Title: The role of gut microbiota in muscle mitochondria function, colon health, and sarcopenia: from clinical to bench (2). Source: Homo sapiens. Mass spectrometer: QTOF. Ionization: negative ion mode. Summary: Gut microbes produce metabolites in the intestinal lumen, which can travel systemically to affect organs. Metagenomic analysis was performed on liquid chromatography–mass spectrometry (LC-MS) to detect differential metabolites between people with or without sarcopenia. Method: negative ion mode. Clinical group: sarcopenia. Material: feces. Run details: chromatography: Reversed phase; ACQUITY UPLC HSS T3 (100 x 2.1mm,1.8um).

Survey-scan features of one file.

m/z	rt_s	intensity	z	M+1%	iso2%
391.284	424	3.4e3	1	30	-
451.305	424	2.3e3	1	23	-
589.301	425	2.4e3	1	29	-
157.123	425	1.5e3	-	-	-
654.312	426	5.5e3	-	-	-
627.293	426	2.1e3	-	-	-
493.313	426	1.5e3	-	-	-
595.348	429	3.3e4	1	25	4
658.344	429	2.4e4	1	25	4
631.321	429	7.1e3	1	34	29
448.305	429	5.1e3	1	28	-
512.142	429	1.9e3	1	24	38
593.333	430	4.1e4	1	26	-
293.175	430	1.8e3	-	-	-
153.868	430	1.5e3	-	-	-
656.328	431	2.5e4	1	28	-
629.308	431	7.0e3	1	32	-
591.317	432	1.5e4	1	30	-
654.312	432	6.8e3	1	32	-
267.123	432	5.0e3	1	19	-
627.293	432	2.6e3	1	35	-
391.284	433	1.0e4	1	16	4
589.301	433	2.5e3	1	42	-
389.269	433	8.7e4	1	16	-
779.545	433	1.3e4	1	39	16
425.245	433	3.0e3	1	22	-
427.259	433	2.4e3	1	24	26
692.362	433	1.5e3	1	37	-
550.109	434	1.6e3	1	28	97
422.100	434	1.5e3	-	-	-
427.215	435	8.9e3	1	21	6
359.189	437	9.0e3	1	17	4
215.165	438	6.7e3	1	11	-
219.978	441	2.4e3	-	-	-
213.091	442	1.9e3	-	-	-
217.003	443	3.4e3	-	-	-
209.949	443	3.2e3	-	-	-
482.286	444	3.5e3	1	34	-
213.149	445	1.4e3	-	-	-
511.325	446	1.7e3	-	-	-
